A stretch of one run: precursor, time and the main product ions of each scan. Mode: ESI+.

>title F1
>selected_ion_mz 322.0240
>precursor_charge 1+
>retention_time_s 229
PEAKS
237.0081 (100)
280.9976 (76)
299.0084 (52)
236.0002 (26)
255.0186 (25)
254.0109 (14)
218.9977 (13)
208.9530 (13)
211.9766 (11)
192.9820 (10)
249.9663 (10)
229.9875 (9)
165.9713 (7)
256.9969 (6)
221.9854 (6)
135.0438 (6)
183.9816 (6)
181.9655 (6)

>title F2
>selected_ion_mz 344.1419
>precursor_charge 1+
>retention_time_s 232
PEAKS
149.0233 (100)
150.0266 (96)
89.0602 (48)
90.0635 (17)
98.9845 (7)
238.0788 (5)
174.9920 (2)

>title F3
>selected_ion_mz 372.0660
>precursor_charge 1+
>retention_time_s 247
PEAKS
98.9845 (100)
303.1013 (41)
174.9919 (40)
251.0003 (19)
321.1122 (18)
331.0973 (17)
327.0076 (10)
285.0907 (7)
267.0765 (4)
349.1066 (4)
90.9773 (3)
144.1745 (3)
89.0605 (2)
85.9337 (2)

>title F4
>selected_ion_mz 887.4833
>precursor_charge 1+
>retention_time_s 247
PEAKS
887.4832 (100)
493.2627 (43)
435.2198 (21)
306.3757 (9)
475.2522 (9)
306.3474 (8)
417.2099 (7)
551.3034 (5)
404.7413 (5)
498.5446 (5)
695.5920 (4)
643.5008 (4)
172.2082 (4)
341.0617 (4)
168.1879 (4)
85.9242 (4)

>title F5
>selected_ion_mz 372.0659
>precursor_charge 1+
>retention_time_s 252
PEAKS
98.9846 (100)
174.9921 (36)
251.0001 (25)
303.1013 (17)
327.0082 (11)
321.1112 (9)
331.0968 (7)
111.0446 (5)
90.9770 (4)
101.0605 (4)
285.0918 (4)
129.0543 (3)
151.0752 (3)
211.0878 (3)
182.9474 (3)
293.0786 (3)
133.1016 (3)
89.0599 (3)

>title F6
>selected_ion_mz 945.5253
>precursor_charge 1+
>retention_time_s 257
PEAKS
945.5234 (100)
493.2615 (33)
551.3048 (12)
475.2536 (9)
435.2210 (9)
533.2960 (8)
306.3372 (6)
306.3655 (5)
204.1999 (3)
768.7029 (3)
132.1479 (3)

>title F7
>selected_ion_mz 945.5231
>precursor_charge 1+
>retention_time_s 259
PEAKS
945.5215 (100)
493.2617 (48)
551.3024 (18)
475.2538 (10)
435.2205 (10)
533.2960 (7)
213.1087 (4)
283.1158 (3)
227.0890 (3)
91.8730 (3)

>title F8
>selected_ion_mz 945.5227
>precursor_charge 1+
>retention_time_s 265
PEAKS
945.5234 (100)
493.2610 (56)
551.3027 (50)
475.2496 (17)
435.2185 (11)
533.2933 (9)
356.6738 (4)
92.9178 (4)
131.0691 (4)
208.2449 (4)
141.8353 (4)
104.1264 (4)

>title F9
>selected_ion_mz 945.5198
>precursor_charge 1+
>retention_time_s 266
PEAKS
945.5214 (100)
493.2619 (62)
551.3047 (42)
435.2174 (10)
475.2487 (9)
533.2901 (7)
609.3433 (6)
417.2101 (6)
342.8410 (5)
318.2550 (5)
181.8718 (5)

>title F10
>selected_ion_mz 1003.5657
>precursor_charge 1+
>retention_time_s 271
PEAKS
1003.5667 (100)
551.3046 (38)
493.2607 (26)
609.3372 (9)
533.2935 (9)
91.9252 (8)
475.2509 (6)
341.1551 (5)
839.0727 (4)
495.4781 (4)
241.2591 (4)
130.0056 (3)

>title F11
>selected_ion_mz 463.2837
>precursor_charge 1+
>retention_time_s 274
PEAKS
463.2838 (100)
358.2546 (35)
331.2375 (11)
147.0916 (5)
275.1605 (2)
175.1120 (2)
161.0962 (2)
274.1610 (2)
245.1888 (1)
189.1274 (1)
288.1776 (1)
113.0976 (1)

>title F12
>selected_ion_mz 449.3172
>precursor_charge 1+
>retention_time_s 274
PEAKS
344.2391 (100)
449.3178 (58)
175.1117 (11)
161.0960 (8)
399.2719 (8)
417.2820 (7)
192.1386 (5)
193.1421 (5)
231.1749 (3)
377.2605 (2)

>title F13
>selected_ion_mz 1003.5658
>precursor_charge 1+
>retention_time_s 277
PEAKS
1003.5645 (100)
551.3036 (47)
493.2602 (41)
609.3474 (27)
533.2897 (12)
475.2516 (8)
767.6462 (6)
595.0222 (5)
746.7434 (5)
417.2097 (5)
827.8177 (5)
257.1373 (4)
144.8981 (4)
329.1922 (4)
486.2234 (4)
526.3029 (4)
467.3202 (4)
89.8626 (4)

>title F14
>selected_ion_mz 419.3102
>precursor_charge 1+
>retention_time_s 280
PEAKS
358.2548 (100)
287.2115 (36)
419.3073 (34)
149.0233 (14)
175.1117 (13)
161.0960 (6)
85.1016 (4)
288.1774 (3)
189.1272 (3)
245.1895 (3)

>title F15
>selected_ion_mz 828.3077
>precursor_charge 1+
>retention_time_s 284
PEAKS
102.0917 (100)
828.3060 (18)
149.0234 (11)
193.0497 (10)
89.0603 (5)

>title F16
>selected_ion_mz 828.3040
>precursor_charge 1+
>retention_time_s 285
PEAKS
102.0917 (100)
828.3063 (19)
193.0495 (12)
149.0232 (10)
89.0602 (4)
281.1021 (3)

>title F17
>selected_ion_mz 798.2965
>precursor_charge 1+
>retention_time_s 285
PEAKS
798.2962 (100)
149.0233 (53)
193.0495 (45)
89.0602 (22)
116.1072 (9)
281.1016 (6)
237.0755 (5)
133.0860 (5)
308.1490 (3)
264.1230 (2)
473.1453 (2)
177.0546 (1)
115.0752 (1)
544.2173 (1)

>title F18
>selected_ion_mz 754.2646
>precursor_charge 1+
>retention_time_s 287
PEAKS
754.2700 (100)
193.0497 (74)
149.0233 (68)
237.0753 (21)
281.1018 (15)
89.0604 (13)
264.1239 (9)
116.1074 (5)
133.0862 (5)
473.1465 (3)
633.1908 (3)
110.9847 (3)

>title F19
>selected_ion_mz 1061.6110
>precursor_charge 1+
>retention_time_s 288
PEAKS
1061.6067 (100)
551.3043 (52)
609.3450 (30)
493.2624 (26)
591.3266 (12)
667.3871 (9)
533.2924 (8)
475.2504 (7)
291.8612 (5)
210.2312 (5)

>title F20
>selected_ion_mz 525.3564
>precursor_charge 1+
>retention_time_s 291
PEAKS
378.2639 (100)
175.1117 (44)
161.0959 (18)
189.1273 (11)
231.1742 (8)
147.0805 (7)
356.2385 (5)
336.2154 (5)
100.0763 (3)
87.0444 (2)
276.2175 (2)
392.2793 (2)
146.0812 (2)

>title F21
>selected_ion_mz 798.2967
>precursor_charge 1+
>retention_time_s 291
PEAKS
798.2959 (100)
149.0233 (51)
193.0495 (47)
89.0602 (21)
281.1019 (13)
116.1072 (8)
237.0755 (6)
133.0860 (5)
308.1485 (3)
264.1232 (3)
263.0930 (2)
473.1466 (2)
177.0551 (2)
255.0864 (1)
544.2185 (1)
325.1283 (1)
476.4634 (1)

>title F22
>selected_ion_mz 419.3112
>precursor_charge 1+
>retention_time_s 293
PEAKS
358.2549 (100)
149.0233 (41)
419.3106 (39)
85.1017 (14)
234.1294 (8)
161.0958 (7)
245.1896 (6)
175.1112 (6)
189.1270 (5)
147.0806 (3)
374.3406 (3)

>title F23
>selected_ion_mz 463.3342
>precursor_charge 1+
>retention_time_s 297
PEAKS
358.2548 (100)
463.3349 (63)
161.0960 (14)
245.1898 (12)
234.1294 (8)
175.1117 (5)
189.1274 (5)
147.0792 (3)
114.0723 (3)
121.0650 (2)
360.2611 (2)

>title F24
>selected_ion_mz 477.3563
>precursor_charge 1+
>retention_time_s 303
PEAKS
372.2705 (100)
477.3517 (71)
358.2548 (40)
234.1295 (14)
161.0936 (14)
259.2049 (9)
175.1116 (7)
189.1273 (6)
274.1609 (6)
203.1429 (4)
147.0778 (3)
288.1764 (3)
114.0699 (3)
121.0626 (2)

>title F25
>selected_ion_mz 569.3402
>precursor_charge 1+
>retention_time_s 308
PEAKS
358.2547 (100)
569.3369 (91)
175.1114 (11)
487.3345 (8)
167.0701 (7)
109.0285 (7)
161.0958 (7)
81.0340 (5)
551.3004 (3)
245.1896 (3)
189.1275 (3)
288.1766 (3)
357.2585 (2)
274.1608 (2)
117.0908 (2)

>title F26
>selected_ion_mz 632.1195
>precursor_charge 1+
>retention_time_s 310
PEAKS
179.0000 (100)
396.0500 (94)
397.0580 (61)
222.0183 (58)
264.0076 (43)
307.9975 (42)
632.1179 (38)
326.0079 (37)
277.9871 (29)
205.0156 (23)
352.0233 (23)
177.9916 (20)
160.9895 (20)
440.0759 (18)
247.9765 (18)
309.0062 (16)
204.0077 (14)
116.9635 (14)

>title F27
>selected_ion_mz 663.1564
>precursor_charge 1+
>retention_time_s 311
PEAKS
381.0855 (100)
163.0277 (58)
293.0329 (21)
311.0436 (16)
145.0171 (14)
181.0383 (8)
249.0068 (6)
119.0016 (5)
337.0593 (5)
100.9914 (4)
319.0488 (4)

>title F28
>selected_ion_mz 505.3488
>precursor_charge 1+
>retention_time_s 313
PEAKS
358.2548 (100)
505.3540 (30)
161.0960 (14)
245.1899 (11)
175.1117 (9)
189.1273 (8)
234.1295 (5)
114.0723 (4)
147.0804 (4)

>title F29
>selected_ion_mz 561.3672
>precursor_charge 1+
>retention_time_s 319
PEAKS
372.2708 (100)
414.2612 (27)
561.3710 (20)
161.0960 (18)
175.1117 (11)
274.1608 (10)
288.1767 (5)
189.1271 (3)
259.2052 (3)
332.2591 (2)
371.2737 (2)

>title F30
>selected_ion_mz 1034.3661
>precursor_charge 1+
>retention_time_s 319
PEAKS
149.0233 (100)
193.0496 (91)
1034.3639 (50)
89.0602 (37)
116.1072 (15)
281.1016 (14)
237.0758 (8)
133.0862 (7)
308.1485 (6)
115.0752 (3)
177.0545 (3)
544.2148 (3)
546.8806 (3)
490.8987 (3)
760.6607 (3)
147.0443 (3)
133.0280 (2)
243.7243 (2)

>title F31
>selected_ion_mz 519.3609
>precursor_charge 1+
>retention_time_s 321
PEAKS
372.2705 (100)
519.3613 (52)
234.1294 (27)
358.2552 (22)
161.0961 (15)
259.2055 (13)
175.1117 (10)
147.0804 (8)
114.0724 (7)
189.1274 (7)
121.0650 (6)
203.1429 (6)
274.1602 (4)
288.1768 (3)
260.1439 (3)
201.1227 (2)

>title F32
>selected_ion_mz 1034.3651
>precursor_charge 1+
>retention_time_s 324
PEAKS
149.0233 (100)
193.0495 (85)
1034.3683 (52)
89.0602 (23)
281.1023 (20)
116.1071 (15)
237.0752 (10)
264.1240 (5)
133.0860 (5)
1025.7610 (5)
917.0419 (5)
239.1005 (3)
98.8595 (3)
115.9871 (3)
104.1308 (3)

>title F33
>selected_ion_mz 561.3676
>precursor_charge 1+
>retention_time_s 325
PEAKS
372.2599 (100)
561.3707 (21)
456.2716 (13)
161.0959 (13)
234.1294 (12)
175.1116 (10)
189.1273 (6)
259.2054 (5)
274.1606 (5)
301.1643 (5)
203.1430 (4)
147.0803 (4)
286.1410 (3)
288.1768 (3)
114.0723 (3)
121.0648 (3)
414.2605 (3)
315.1797 (3)

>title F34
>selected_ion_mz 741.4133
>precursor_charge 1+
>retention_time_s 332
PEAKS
358.2549 (100)
741.4134 (24)
175.1117 (22)
161.0960 (13)
189.1275 (7)
245.1899 (5)
357.2586 (5)
288.1764 (4)
274.1606 (3)
147.0805 (3)

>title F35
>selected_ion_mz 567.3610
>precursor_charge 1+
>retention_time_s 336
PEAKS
378.2637 (100)
175.1117 (65)
161.0961 (51)
420.2680 (38)
231.1743 (13)
358.2547 (13)
189.1275 (12)
147.0804 (12)
420.3172 (8)
87.0446 (4)
146.0816 (3)
105.0704 (3)
119.0858 (3)
151.0755 (2)
157.1016 (2)
392.2796 (2)
167.1179 (2)

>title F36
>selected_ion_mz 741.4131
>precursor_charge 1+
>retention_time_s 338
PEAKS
358.2549 (100)
741.4131 (25)
161.0960 (17)
175.1116 (10)
189.1273 (8)
245.1898 (7)
357.2580 (5)
147.0804 (4)
274.1608 (4)
234.1291 (2)

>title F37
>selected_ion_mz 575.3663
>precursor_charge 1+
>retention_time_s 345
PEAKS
386.2662 (100)
309.0522 (14)
470.2879 (13)
107.0857 (4)
135.1174 (4)
443.1617 (4)
93.0702 (3)

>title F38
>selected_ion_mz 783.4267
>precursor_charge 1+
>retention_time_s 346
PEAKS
358.2548 (100)
175.1116 (18)
161.0960 (16)
783.4228 (13)
189.1272 (8)
357.2580 (5)
245.1898 (5)
274.1610 (4)
147.0804 (4)
288.1761 (3)

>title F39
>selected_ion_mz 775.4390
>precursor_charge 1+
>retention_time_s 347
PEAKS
392.2793 (100)
628.3481 (68)
161.0960 (55)
175.1117 (48)
189.1271 (22)
147.0806 (14)
332.2579 (14)
245.1898 (13)
87.0445 (10)
384.1640 (7)
105.0702 (5)
203.1429 (4)
119.0859 (4)
382.1486 (3)
88.0761 (3)
91.0546 (3)
323.1122 (3)
133.1013 (3)

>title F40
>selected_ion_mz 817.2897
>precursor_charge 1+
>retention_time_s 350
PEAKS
817.2880 (100)
351.2723 (14)
350.2679 (11)
175.1118 (8)
392.2791 (8)
161.0965 (7)
393.2839 (6)
345.1532 (5)
365.1219 (5)
581.2203 (4)
189.1279 (4)
306.3508 (3)
306.3787 (3)
176.1153 (3)
162.0992 (3)
147.0804 (2)
347.1099 (2)
129.0524 (2)

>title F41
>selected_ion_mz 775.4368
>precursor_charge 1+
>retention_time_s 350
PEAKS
392.2794 (100)
628.3479 (52)
161.0960 (52)
175.1118 (36)
189.1273 (18)
147.0803 (12)
245.1899 (12)
332.2582 (11)
87.0447 (8)
586.3376 (6)
105.0702 (5)
203.1436 (5)
384.1632 (5)
133.1013 (4)
149.0232 (4)
130.0859 (3)
382.1489 (3)
151.0753 (3)

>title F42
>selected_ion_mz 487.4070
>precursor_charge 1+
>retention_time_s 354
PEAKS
358.2548 (100)
487.4068 (91)
175.1117 (15)
161.0960 (12)
189.1273 (8)
245.1897 (6)
288.1762 (3)
274.1610 (3)
147.0804 (3)
357.2584 (2)

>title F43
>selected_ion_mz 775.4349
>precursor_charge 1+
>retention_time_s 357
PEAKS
350.2688 (100)
175.1117 (34)
161.0960 (27)
670.3586 (13)
189.1273 (13)
392.2793 (12)
147.0805 (8)
245.1898 (8)
87.0446 (5)
628.3491 (5)
374.2689 (4)
426.1754 (4)
105.0702 (3)
203.1431 (3)
130.0865 (3)
119.0859 (3)
104.0709 (2)

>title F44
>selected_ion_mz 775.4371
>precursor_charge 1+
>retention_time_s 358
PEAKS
350.2686 (100)
161.0960 (29)
175.1116 (27)
670.3583 (14)
189.1273 (12)
147.0803 (8)
245.1897 (7)
392.2793 (7)
87.0445 (5)
426.1751 (4)
374.2688 (4)
104.0709 (3)
105.0701 (3)
130.0861 (3)
203.1429 (2)
628.3477 (2)

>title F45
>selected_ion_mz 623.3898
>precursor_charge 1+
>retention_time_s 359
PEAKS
434.2898 (100)
175.1116 (44)
161.0960 (38)
189.1272 (16)
147.0803 (11)
245.1898 (11)
203.1429 (4)
87.0445 (4)
105.0701 (4)
133.1012 (3)
119.0857 (3)
151.0753 (3)
147.1166 (2)

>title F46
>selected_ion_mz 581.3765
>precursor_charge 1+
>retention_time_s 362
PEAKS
392.2788 (100)
434.2900 (43)
161.0960 (43)
175.1117 (30)
189.1273 (16)
147.0804 (13)
245.1900 (12)
203.1423 (5)
87.0445 (4)
350.2693 (4)
105.0700 (4)
133.1011 (4)
119.0856 (3)
357.2589 (3)
147.1167 (2)
146.0812 (2)
165.0910 (2)
161.1325 (2)

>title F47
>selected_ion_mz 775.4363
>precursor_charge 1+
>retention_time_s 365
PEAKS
350.2688 (100)
161.0960 (26)
175.1117 (19)
670.3582 (11)
189.1273 (10)
147.0803 (8)
245.1898 (7)
104.0709 (3)
203.1433 (2)
105.0702 (2)

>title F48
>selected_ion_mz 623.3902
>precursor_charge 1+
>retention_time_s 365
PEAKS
434.2899 (100)
161.0960 (39)
175.1117 (24)
189.1273 (17)
147.0804 (14)
245.1898 (10)
203.1429 (5)
87.0446 (4)
105.0701 (4)
119.0859 (3)
133.1011 (3)
151.0752 (3)
188.0917 (3)
161.1323 (2)
165.0910 (2)
374.2684 (2)
171.1164 (2)
147.1170 (2)

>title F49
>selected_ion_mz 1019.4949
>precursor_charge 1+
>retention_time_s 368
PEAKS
358.2549 (100)
161.0960 (22)
175.1116 (18)
189.1271 (11)
357.2585 (9)
245.1894 (8)
147.0804 (7)
1019.4952 (5)
274.1602 (4)
234.1299 (3)
203.1428 (3)

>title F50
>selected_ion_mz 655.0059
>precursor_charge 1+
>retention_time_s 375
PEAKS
98.9845 (100)
174.9920 (31)
250.9998 (14)
252.9968 (7)
176.9889 (6)
327.0077 (3)
329.0045 (3)

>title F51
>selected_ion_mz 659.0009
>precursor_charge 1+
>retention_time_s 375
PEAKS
98.9845 (100)
174.9920 (18)
176.9889 (17)
252.9968 (12)
254.9938 (4)
250.9999 (4)
329.0047 (3)
331.0020 (3)
100.9886 (2)

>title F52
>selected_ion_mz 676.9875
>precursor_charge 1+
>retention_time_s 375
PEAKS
348.9897 (100)
350.9868 (94)
98.9845 (24)
272.9817 (21)
274.9789 (9)
139.0154 (6)
174.9919 (4)
176.9889 (4)
252.9970 (3)
196.9738 (2)

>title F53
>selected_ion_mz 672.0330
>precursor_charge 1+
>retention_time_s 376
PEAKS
98.9845 (100)
174.9920 (39)
250.9998 (23)
327.0076 (17)
329.0046 (16)
252.9967 (11)
176.9888 (8)

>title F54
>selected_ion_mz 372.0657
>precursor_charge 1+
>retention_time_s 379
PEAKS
98.9845 (100)
174.9921 (31)
250.9999 (16)
327.0078 (6)
176.9890 (5)

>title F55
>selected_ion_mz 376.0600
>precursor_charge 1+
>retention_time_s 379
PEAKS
98.9846 (100)
176.9890 (23)
252.9969 (14)
174.9921 (13)
331.0023 (8)
254.9940 (7)
139.0153 (3)
100.9888 (2)

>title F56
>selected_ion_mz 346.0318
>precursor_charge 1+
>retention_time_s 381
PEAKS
98.9845 (100)
174.9920 (25)
252.9968 (12)
176.9889 (12)
250.9998 (6)
329.0048 (6)
149.0960 (3)
121.0648 (2)
233.1897 (2)

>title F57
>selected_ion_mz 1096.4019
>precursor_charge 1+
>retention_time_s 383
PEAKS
149.0233 (100)
193.0495 (63)
89.0602 (34)
281.1019 (32)
237.0755 (22)
473.1446 (20)
133.0858 (9)
709.2043 (4)
517.1672 (4)
325.1272 (2)

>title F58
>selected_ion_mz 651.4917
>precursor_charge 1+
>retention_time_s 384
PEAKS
651.4910 (100)
358.2549 (78)
161.0960 (26)
546.4126 (21)
175.1118 (20)
419.3077 (16)
231.1744 (14)
247.2050 (12)
380.2211 (11)
189.1271 (10)
300.2133 (9)
147.0802 (9)
245.1895 (8)
314.2274 (7)
201.1236 (5)
149.0236 (5)
135.0806 (4)
357.2583 (4)

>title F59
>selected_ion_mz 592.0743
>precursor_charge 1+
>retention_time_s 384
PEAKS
139.0154 (100)
217.0203 (19)
98.9845 (14)
215.0233 (7)
293.0280 (6)
295.0257 (6)
547.0159 (4)
141.0197 (4)
149.0235 (3)
469.0113 (2)
140.0190 (2)

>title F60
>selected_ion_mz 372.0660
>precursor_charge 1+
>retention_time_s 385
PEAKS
98.9846 (100)
174.9921 (31)
251.0000 (18)
88.0762 (10)
327.0078 (8)
176.9890 (5)
311.2941 (5)
129.0548 (4)
111.0442 (4)
147.0650 (3)
285.1140 (3)
106.0867 (3)
101.0603 (2)

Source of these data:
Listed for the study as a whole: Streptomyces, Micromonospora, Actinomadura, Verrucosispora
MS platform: Q Exactive
Study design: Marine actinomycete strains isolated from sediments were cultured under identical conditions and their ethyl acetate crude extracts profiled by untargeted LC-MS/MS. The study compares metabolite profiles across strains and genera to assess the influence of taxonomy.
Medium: medium A1
Time: 7 days
Strain: PTE-010
Material: bacterial culture crude extract
Extract: ethyl acetate
Method: Q Exactive, C18, positive mode
Study: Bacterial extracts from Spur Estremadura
